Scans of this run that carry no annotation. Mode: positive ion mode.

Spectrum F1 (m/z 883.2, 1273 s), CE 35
    275.1 / 120
    287.1 / 217
    407.1 / 508
    409.2 / 198
    413.1 / 149
    419.2 / 119
    425.1 / 566
    427.1 / 188
    437.2 / 188
    449.1 / 160
    467.1 / 176
    533.1 / 113
    551.1 / 159
    557.2 / 124
    575.2 / 171
    579.0 / 312
    593.1 / 999
    595.1 / 170
    697.1 / 153
    713.1 / 285
    715.1 / 213
    731.0 / 243

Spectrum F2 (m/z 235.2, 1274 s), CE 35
    86.1 / 999
    175.0 / 56

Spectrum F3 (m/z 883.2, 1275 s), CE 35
    287.2 / 177
    407.2 / 476
    409.2 / 184
    413.1 / 125
    419.2 / 120
    425.1 / 518
    427.1 / 152
    437.1 / 126
    449.2 / 174
    467.1 / 155
    533.2 / 102
    551.0 / 127
    557.1 / 112
    575.2 / 182
    577.1 / 96
    579.0 / 292
    593.0 / 999
    595.0 / 148
    697.2 / 135
    713.1 / 204
    715.1 / 194
    730.9 / 210

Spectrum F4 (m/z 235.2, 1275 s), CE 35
    86.1 / 999
    175.1 / 38

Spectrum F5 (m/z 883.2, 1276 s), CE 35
    275.1 / 107
    287.0 / 218
    407.2 / 457
    409.2 / 176
    413.1 / 112
    419.1 / 104
    425.1 / 472
    427.1 / 170
    437.1 / 156
    449.1 / 174
    467.1 / 116
    551.1 / 131
    575.0 / 180
    576.9 / 105
    579.1 / 252
    593.0 / 999
    595.1 / 196
    697.1 / 115
    713.2 / 236
    715.1 / 167
    731.0 / 211
    839.1 / 118

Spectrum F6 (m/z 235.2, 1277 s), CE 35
    86.1 / 999
    175.1 / 64

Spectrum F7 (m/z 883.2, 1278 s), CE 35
    287.1 / 206
    407.2 / 442
    409.2 / 177
    413.1 / 141
    419.1 / 107
    425.0 / 446
    427.0 / 166
    437.2 / 144
    449.2 / 155
    467.1 / 127
    551.0 / 116
    557.2 / 100
    575.2 / 149
    577.1 / 115
    579.0 / 247
    593.0 / 999
    595.0 / 175
    697.1 / 120
    713.1 / 226
    715.2 / 158
    731.1 / 199
    839.3 / 145

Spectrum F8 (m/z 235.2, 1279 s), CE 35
    86.1 / 999
    175.1 / 71

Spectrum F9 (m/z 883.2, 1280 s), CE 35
    287.2 / 204
    407.1 / 541
    409.1 / 176
    413.1 / 111
    425.1 / 467
    427.1 / 179
    437.1 / 166
    449.1 / 189
    467.0 / 154
    551.1 / 130
    557.1 / 134
    575.0 / 184
    577.0 / 195
    579.1 / 279
    592.9 / 999
    594.9 / 267
    697.1 / 141
    713.1 / 283
    715.0 / 230
    731.0 / 238
    839.2 / 150
    865.0 / 113

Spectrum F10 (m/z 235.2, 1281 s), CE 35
    86.1 / 999
    175.1 / 89

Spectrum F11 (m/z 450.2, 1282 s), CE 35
    147.1 / 93
    149.2 / 14
    165.0 / 15
    175.1 / 999
    193.0 / 893
    235.1 / 987
    252.2 / 150
    252.8 / 664
    303.2 / 30
    304.2 / 11
    396.8 / 40
    413.4 / 46
    414.5 / 603

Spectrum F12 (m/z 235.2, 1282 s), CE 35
    86.1 / 999
    175.1 / 119

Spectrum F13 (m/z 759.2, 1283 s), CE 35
    289.1 / 182
    303.2 / 575
    345.2 / 83
    369.1 / 54
    415.0 / 55
    427.1 / 55
    435.1 / 94
    447.2 / 64
    465.1 / 999
    469.1 / 207
    543.1 / 53
    579.1 / 138
    589.1 / 98
    597.0 / 294
    601.2 / 62
    609.1 / 61
    618.2 / 89
    627.0 / 788
    713.2 / 84
    714.5 / 61
    740.0 / 59
    741.1 / 207

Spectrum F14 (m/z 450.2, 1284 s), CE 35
    147.1 / 88
    165.2 / 12
    175.0 / 902
    193.1 / 828
    235.0 / 999
    252.1 / 119
    252.8 / 639
    396.8 / 35
    412.7 / 19
    413.5 / 28
    414.5 / 600

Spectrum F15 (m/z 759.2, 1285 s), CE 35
    289.2 / 111
    303.1 / 502
    345.2 / 80
    435.1 / 84
    447.1 / 63
    465.1 / 999
    469.2 / 150
    473.3 / 45
    561.0 / 64
    579.0 / 75
    589.1 / 41
    591.2 / 41
    596.3 / 46
    597.1 / 250
    601.1 / 79
    602.1 / 41
    615.3 / 76
    618.1 / 66
    627.0 / 760
    713.1 / 43
    740.3 / 48
    741.1 / 112

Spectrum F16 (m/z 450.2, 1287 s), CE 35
    147.0 / 85
    165.0 / 14
    175.1 / 926
    193.0 / 793
    235.1 / 999
    252.7 / 788
    397.0 / 26
    413.5 / 62
    414.6 / 562

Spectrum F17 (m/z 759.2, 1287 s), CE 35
    289.1 / 56
    303.2 / 523
    345.1 / 83
    399.2 / 45
    435.2 / 76
    447.1 / 45
    453.3 / 50
    465.1 / 999
    469.1 / 89
    489.0 / 41
    579.1 / 114
    589.2 / 34
    596.6 / 95
    597.2 / 169
    600.3 / 34
    601.3 / 37
    609.1 / 39
    618.2 / 41
    626.9 / 679
    713.1 / 35
    740.2 / 58
    741.2 / 130

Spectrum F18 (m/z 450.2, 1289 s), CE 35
    147.0 / 74
    149.1 / 15
    165.1 / 15
    175.1 / 943
    193.1 / 854
    235.0 / 999
    250.8 / 11
    252.2 / 119
    252.9 / 663
    396.5 / 17
    397.1 / 27
    413.8 / 122
    414.7 / 528

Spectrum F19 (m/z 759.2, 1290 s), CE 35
    289.2 / 36
    303.1 / 540
    315.1 / 40
    345.2 / 86
    399.2 / 46
    435.1 / 84
    447.2 / 37
    465.0 / 999
    469.0 / 74
    558.2 / 53
    578.8 / 59
    597.0 / 313
    600.3 / 31
    601.2 / 31
    602.2 / 28
    607.1 / 35
    617.1 / 34
    618.1 / 52
    627.0 / 645
    677.7 / 36
    740.2 / 55
    741.2 / 62

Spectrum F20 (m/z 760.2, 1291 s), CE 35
    303.1 / 349
    447.6 / 357
    465.2 / 662
    466.0 / 436
    471.3 / 258
    474.8 / 366
    517.3 / 412
    585.4 / 239
    589.4 / 258
    597.3 / 304
    598.2 / 622
    599.4 / 297
    628.1 / 711
    660.1 / 380
    663.1 / 418
    668.8 / 250
    679.4 / 545
    684.7 / 260
    716.6 / 322
    724.1 / 269
    729.3 / 476
    742.2 / 999

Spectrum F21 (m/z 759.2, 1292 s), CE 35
    303.1 / 528
    345.2 / 44
    399.2 / 42
    417.1 / 28
    435.1 / 85
    447.1 / 74
    465.1 / 999
    489.3 / 29
    550.9 / 27
    558.2 / 58
    579.0 / 47
    596.4 / 37
    597.2 / 250
    601.1 / 35
    602.2 / 25
    609.1 / 28
    617.3 / 31
    618.2 / 53
    627.0 / 703
    682.4 / 30
    740.3 / 71
    741.1 / 111

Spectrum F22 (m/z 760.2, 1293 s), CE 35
    303.0 / 214
    405.8 / 238
    465.3 / 541
    466.2 / 872
    559.2 / 430
    575.7 / 298
    580.2 / 256
    597.3 / 427
    598.4 / 342
    603.2 / 288
    607.0 / 404
    615.2 / 252
    620.1 / 228
    628.2 / 859
    646.0 / 233
    659.9 / 280
    670.0 / 206
    678.3 / 386
    714.0 / 636
    730.1 / 268
    732.5 / 462
    742.1 / 999

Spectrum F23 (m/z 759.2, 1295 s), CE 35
    303.1 / 610
    344.9 / 100
    417.1 / 106
    435.1 / 160
    458.9 / 55
    465.0 / 999
    489.1 / 66
    543.0 / 76
    558.2 / 132
    578.8 / 76
    596.5 / 73
    597.2 / 302
    600.1 / 66
    601.3 / 123
    618.0 / 151
    619.4 / 52
    627.0 / 804
    661.3 / 70
    678.2 / 52
    714.5 / 70
    740.3 / 135
    741.1 / 126

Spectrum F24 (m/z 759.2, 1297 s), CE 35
    303.1 / 407
    345.1 / 170
    404.6 / 120
    435.2 / 119
    465.1 / 999
    470.5 / 96
    473.2 / 120
    522.6 / 84
    558.1 / 187
    566.2 / 110
    579.1 / 115
    597.0 / 287
    601.1 / 285
    606.6 / 108
    614.7 / 184
    618.2 / 242
    627.0 / 722
    682.4 / 162
    713.2 / 211
    714.2 / 89
    740.3 / 190
    741.2 / 197

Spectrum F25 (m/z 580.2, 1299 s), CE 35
    247.1 / 310
    248.2 / 100
    259.1 / 109
    271.1 / 141
    275.1 / 122
    276.1 / 70
    287.1 / 55
    289.1 / 259
    290.1 / 121
    291.1 / 458
    292.1 / 222
    301.1 / 298
    302.2 / 124
    303.1 / 102
    409.1 / 723
    410.1 / 583
    411.1 / 123
    412.1 / 127
    427.0 / 999
    428.0 / 828
    561.2 / 57
    562.2 / 58

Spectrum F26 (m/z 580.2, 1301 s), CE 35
    247.1 / 289
    248.1 / 146
    259.1 / 97
    271.1 / 110
    272.1 / 69
    275.1 / 120
    276.1 / 77
    289.1 / 241
    290.1 / 210
    291.1 / 467
    292.2 / 377
    301.1 / 234
    302.2 / 157
    303.1 / 79
    304.2 / 78
    409.1 / 496
    410.1 / 899
    411.2 / 105
    412.2 / 160
    427.0 / 679
    428.1 / 999
    562.0 / 79

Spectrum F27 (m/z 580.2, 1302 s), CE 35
    247.1 / 219
    248.1 / 169
    259.1 / 86
    271.1 / 102
    272.1 / 73
    275.1 / 97
    276.2 / 76
    288.3 / 72
    289.1 / 195
    290.1 / 206
    291.1 / 430
    292.1 / 337
    301.0 / 219
    302.1 / 186
    303.2 / 71
    409.1 / 422
    410.1 / 831
    411.1 / 99
    412.2 / 150
    427.1 / 570
    428.1 / 999
    562.1 / 81

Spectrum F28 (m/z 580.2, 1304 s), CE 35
    247.1 / 272
    248.2 / 146
    259.1 / 94
    271.1 / 96
    272.1 / 68
    275.1 / 108
    276.1 / 79
    289.1 / 234
    290.1 / 165
    291.1 / 487
    292.2 / 303
    301.0 / 265
    302.1 / 181
    303.2 / 106
    304.2 / 69
    409.1 / 569
    410.1 / 760
    411.2 / 113
    412.1 / 158
    427.1 / 754
    428.1 / 999
    562.0 / 73

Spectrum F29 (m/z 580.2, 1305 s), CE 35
    247.1 / 245
    248.2 / 145
    259.2 / 81
    271.1 / 99
    272.1 / 66
    275.1 / 105
    276.2 / 75
    289.1 / 216
    290.1 / 165
    291.1 / 428
    292.1 / 347
    301.1 / 230
    302.0 / 178
    303.1 / 60
    304.2 / 71
    409.1 / 482
    410.1 / 697
    411.1 / 84
    412.2 / 151
    427.1 / 653
    428.0 / 999
    562.1 / 75

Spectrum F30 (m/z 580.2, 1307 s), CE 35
    247.1 / 319
    248.1 / 144
    259.1 / 107
    271.1 / 141
    272.1 / 75
    275.1 / 126
    276.2 / 70
    287.1 / 71
    289.1 / 288
    290.1 / 148
    291.1 / 600
    292.1 / 337
    301.1 / 297
    302.1 / 170
    303.1 / 123
    409.1 / 686
    410.1 / 807
    411.2 / 158
    412.2 / 161
    427.1 / 971
    428.1 / 999
    562.1 / 85

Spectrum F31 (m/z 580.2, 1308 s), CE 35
    247.1 / 302
    248.1 / 160
    259.1 / 107
    271.1 / 118
    272.1 / 68
    275.1 / 148
    276.2 / 78
    289.1 / 266
    290.1 / 163
    291.1 / 508
    292.1 / 325
    301.0 / 281
    302.1 / 216
    303.1 / 102
    304.2 / 72
    409.1 / 623
    410.1 / 768
    411.2 / 155
    412.2 / 137
    427.1 / 999
    428.1 / 958
    562.1 / 79

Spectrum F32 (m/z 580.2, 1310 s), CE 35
    247.1 / 289
    248.1 / 63
    259.1 / 85
    271.1 / 111
    275.1 / 120
    283.1 / 46
    287.1 / 49
    289.1 / 230
    290.1 / 87
    291.1 / 431
    292.2 / 151
    301.1 / 239
    302.1 / 90
    303.1 / 108
    409.1 / 651
    410.1 / 343
    411.2 / 150
    412.2 / 54
    427.0 / 999
    428.0 / 469
    453.1 / 47
    561.1 / 47

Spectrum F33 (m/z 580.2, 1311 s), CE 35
    247.1 / 202
    248.1 / 131
    259.1 / 65
    260.0 / 60
    271.1 / 79
    272.1 / 83
    275.1 / 95
    276.1 / 58
    288.3 / 55
    289.1 / 144
    290.1 / 179
    291.1 / 318
    292.2 / 332
    301.1 / 162
    302.0 / 172
    304.2 / 56
    409.1 / 301
    410.1 / 757
    412.1 / 154
    427.0 / 375
    428.0 / 999
    562.0 / 75

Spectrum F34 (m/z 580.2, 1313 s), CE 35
    247.1 / 338
    248.2 / 130
    259.0 / 109
    271.1 / 132
    272.1 / 67
    275.1 / 147
    276.1 / 67
    287.1 / 75
    288.3 / 69
    289.1 / 247
    290.1 / 150
    291.1 / 512
    292.2 / 319
    301.0 / 289
    302.1 / 158
    303.1 / 87
    409.2 / 707
    410.1 / 721
    411.1 / 130
    412.2 / 132
    427.0 / 999
    428.1 / 881

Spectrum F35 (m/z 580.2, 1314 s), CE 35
    247.1 / 343
    248.2 / 156
    259.1 / 118
    271.1 / 143
    272.2 / 90
    275.1 / 146
    276.1 / 77
    289.1 / 284
    290.1 / 176
    291.1 / 530
    292.1 / 342
    301.1 / 320
    302.1 / 172
    303.1 / 109
    304.2 / 63
    409.2 / 740
    410.1 / 791
    411.2 / 129
    412.1 / 171
    427.0 / 990
    428.0 / 999
    562.1 / 77

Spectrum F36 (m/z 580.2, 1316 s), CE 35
    247.1 / 268
    248.1 / 57
    259.1 / 91
    271.1 / 94
    275.1 / 119
    283.1 / 39
    287.0 / 48
    289.1 / 223
    290.1 / 74
    291.1 / 446
    292.2 / 125
    301.1 / 229
    302.1 / 81
    303.1 / 93
    409.1 / 679
    410.1 / 341
    411.2 / 128
    412.1 / 64
    427.0 / 999
    428.0 / 423
    439.1 / 44
    453.0 / 48

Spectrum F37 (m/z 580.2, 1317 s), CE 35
    247.1 / 267
    248.1 / 164
    259.1 / 83
    271.1 / 110
    272.1 / 71
    275.1 / 114
    276.1 / 76
    287.1 / 70
    289.1 / 247
    290.1 / 161
    291.1 / 480
    292.1 / 337
    301.1 / 219
    302.1 / 181
    303.2 / 77
    409.1 / 539
    410.1 / 769
    411.2 / 107
    412.2 / 159
    427.0 / 737
    428.0 / 999
    436.2 / 61

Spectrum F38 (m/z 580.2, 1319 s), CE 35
    247.1 / 227
    248.2 / 167
    259.2 / 81
    260.1 / 51
    271.1 / 85
    275.0 / 107
    276.2 / 80
    289.1 / 190
    290.1 / 147
    291.1 / 416
    292.2 / 309
    301.0 / 188
    302.1 / 195
    303.1 / 87
    304.2 / 92
    409.1 / 380
    410.1 / 785
    411.2 / 66
    412.1 / 171
    427.0 / 567
    428.1 / 999
    562.0 / 92

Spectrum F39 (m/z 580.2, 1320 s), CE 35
    247.1 / 341
    248.1 / 143
    259.1 / 112
    271.1 / 128
    272.1 / 73
    275.0 / 142
    276.1 / 77
    287.2 / 70
    289.1 / 269
    290.1 / 159
    291.1 / 524
    292.1 / 294
    301.1 / 252
    302.1 / 161
    303.1 / 109
    409.1 / 658
    410.1 / 793
    411.2 / 159
    412.3 / 145
    427.1 / 999
    428.1 / 936
    562.1 / 83

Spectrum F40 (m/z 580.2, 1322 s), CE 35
    247.1 / 239
    248.2 / 161
    260.1 / 60
    271.1 / 88
    272.1 / 105
    275.1 / 131
    276.1 / 81
    289.1 / 187
    290.1 / 177
    291.1 / 394
    292.1 / 365
    301.1 / 160
    302.1 / 144
    303.1 / 63
    304.2 / 63
    409.1 / 397
    410.1 / 826
    411.1 / 66
    412.2 / 150
    427.0 / 472
    428.1 / 999
    562.1 / 101

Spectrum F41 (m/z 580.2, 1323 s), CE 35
    247.1 / 311
    248.2 / 149
    259.1 / 100
    260.1 / 67
    271.1 / 108
    272.1 / 69
    275.0 / 156
    289.1 / 265
    290.1 / 153
    291.1 / 505
    292.2 / 320
    301.1 / 268
    302.1 / 181
    303.2 / 121
    304.2 / 67
    409.1 / 641
    410.1 / 809
    411.1 / 137
    412.2 / 149
    427.0 / 924
    428.0 / 999
    562.1 / 98

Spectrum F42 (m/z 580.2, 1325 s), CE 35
    247.1 / 341
    248.2 / 118
    259.1 / 97
    271.1 / 130
    275.1 / 132
    276.1 / 66
    287.1 / 57
    288.3 / 50
    289.1 / 230
    290.1 / 129
    291.1 / 505
    292.2 / 254
    301.0 / 262
    302.1 / 147
    303.1 / 92
    409.1 / 682
    410.1 / 629
    411.2 / 133
    412.1 / 116
    427.0 / 999
    428.1 / 834
    562.1 / 68

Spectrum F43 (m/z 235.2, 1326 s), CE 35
    86.1 / 999

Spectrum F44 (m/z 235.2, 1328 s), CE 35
    86.1 / 999

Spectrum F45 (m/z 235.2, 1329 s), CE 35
    86.1 / 999

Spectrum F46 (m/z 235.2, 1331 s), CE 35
    86.1 / 999

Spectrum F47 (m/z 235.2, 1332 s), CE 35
    86.1 / 999

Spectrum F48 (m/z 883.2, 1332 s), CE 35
    275.1 / 118
    287.1 / 117
    397.2 / 252
    409.2 / 120
    423.0 / 342
    425.2 / 93
    435.2 / 82
    441.0 / 290
    449.1 / 92
    453.1 / 147
    467.1 / 87
    557.1 / 141
    575.1 / 333
    579.1 / 107
    587.1 / 109
    592.9 / 999
    595.1 / 292
    605.0 / 154
    713.0 / 118
    715.2 / 80
    731.2 / 95
    757.0 / 92

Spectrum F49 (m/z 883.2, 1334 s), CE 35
    275.1 / 98
    287.2 / 132
    292.2 / 98
    397.2 / 248
    409.2 / 109
    423.1 / 339
    425.1 / 124
    435.2 / 76
    441.0 / 295
    453.2 / 170
    557.1 / 129
    575.1 / 307
    577.0 / 99
    579.0 / 116
    587.2 / 133
    592.9 / 999
    595.1 / 284
    605.1 / 167
    713.0 / 113
    715.1 / 128
    731.1 / 160
    757.0 / 97

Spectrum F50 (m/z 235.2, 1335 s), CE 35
    86.1 / 999

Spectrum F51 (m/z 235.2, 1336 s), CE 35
    86.1 / 999

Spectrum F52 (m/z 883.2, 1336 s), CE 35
    275.1 / 116
    287.1 / 168
    292.1 / 112
    397.1 / 272
    409.2 / 140
    423.2 / 362
    425.1 / 134
    435.1 / 109
    441.0 / 354
    453.1 / 172
    557.1 / 214
    575.0 / 396
    579.0 / 114
    587.2 / 180
    592.3 / 195
    593.0 / 999
    595.0 / 412
    605.1 / 206
    713.2 / 140
    715.1 / 138
    731.2 / 205
    864.9 / 101

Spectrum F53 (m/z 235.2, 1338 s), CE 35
    86.1 / 999

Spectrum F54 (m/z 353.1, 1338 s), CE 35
    173.0 / 12
    185.1 / 86
    191.1 / 98
    203.1 / 999
    231.1 / 14
    245.2 / 35
    293.1 / 14

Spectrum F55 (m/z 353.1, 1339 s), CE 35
    173.1 / 22
    185.1 / 84
    191.1 / 101
    203.1 / 999
    231.1 / 14
    245.1 / 31
    257.1 / 18
    293.1 / 29

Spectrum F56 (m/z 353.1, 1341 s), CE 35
    173.1 / 25
    185.1 / 99
    191.1 / 100
    203.1 / 999
    245.2 / 23
    257.1 / 11
    293.2 / 20

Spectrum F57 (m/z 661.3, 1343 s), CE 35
    285.8 / 125
    367.3 / 332
    372.5 / 133
    376.2 / 165
    383.3 / 183
    436.5 / 256
    445.1 / 151
    487.2 / 264
    496.1 / 396
    500.3 / 160
    515.1 / 121
    521.4 / 107
    525.4 / 254
    530.8 / 127
    557.7 / 347
    562.3 / 401
    579.2 / 129
    601.3 / 200
    625.4 / 168
    629.3 / 321
    633.4 / 385
    643.3 / 999

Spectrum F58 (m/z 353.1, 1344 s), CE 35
    173.2 / 13
    185.1 / 87
    191.0 / 96
    203.1 / 999
    231.1 / 15
    245.2 / 34
    293.1 / 16

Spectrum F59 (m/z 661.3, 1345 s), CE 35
    266.3 / 396
    288.2 / 434
    331.1 / 352
    369.0 / 341
    377.5 / 278
    385.1 / 404
    391.4 / 274
    427.3 / 239
    449.2 / 462
    481.1 / 296
    499.1 / 765
    535.1 / 695
    542.3 / 243
    561.8 / 414
    563.4 / 333
    588.4 / 358
    600.2 / 396
    601.3 / 391
    602.5 / 345
    642.9 / 552
    643.6 / 999
    644.5 / 345

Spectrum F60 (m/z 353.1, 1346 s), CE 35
    173.1 / 20
    185.0 / 101
    191.1 / 103
    203.0 / 999
    245.1 / 26
    257.2 / 13
    293.2 / 22
    323.2 / 10

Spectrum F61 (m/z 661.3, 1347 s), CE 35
    304.8 / 121
    320.4 / 78
    326.1 / 90
    395.4 / 112
    400.9 / 139
    402.9 / 81
    436.7 / 152
    455.2 / 170
    485.1 / 220
    495.8 / 334
    499.4 / 197
    513.3 / 237
    515.3 / 111
    523.1 / 210
    539.3 / 376
    562.9 / 201
    599.3 / 118
    615.1 / 115
    633.9 / 131
    634.5 / 101
    643.3 / 999
    644.1 / 167

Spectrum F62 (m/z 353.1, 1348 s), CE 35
    185.1 / 96
    191.1 / 89
    203.1 / 999
    231.0 / 12
    245.2 / 24
    257.1 / 11
    293.1 / 20
    295.2 / 10

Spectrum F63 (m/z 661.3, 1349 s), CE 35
    282.3 / 353
    299.2 / 749
    305.2 / 538
    359.2 / 568
    367.5 / 757
    399.3 / 980
    459.4 / 345
    468.1 / 618
    473.2 / 823
    486.4 / 455
    499.3 / 652
    504.7 / 386
    519.7 / 499
    527.9 / 367
    535.4 / 414
    545.1 / 806
    546.4 / 794
    588.1 / 817
    611.2 / 466
    634.0 / 443
    643.1 / 999
    644.2 / 955

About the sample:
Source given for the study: Eucommia ulmoides
Acquired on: LTQ-FT (Thermo Fisher Scientific)
Run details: tissue: leaf; isolate: KDRI2022_SE33_EU0001; organism: Eucommia ulmoides
Data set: Eucommia ulmoides leaf metabolite analysis
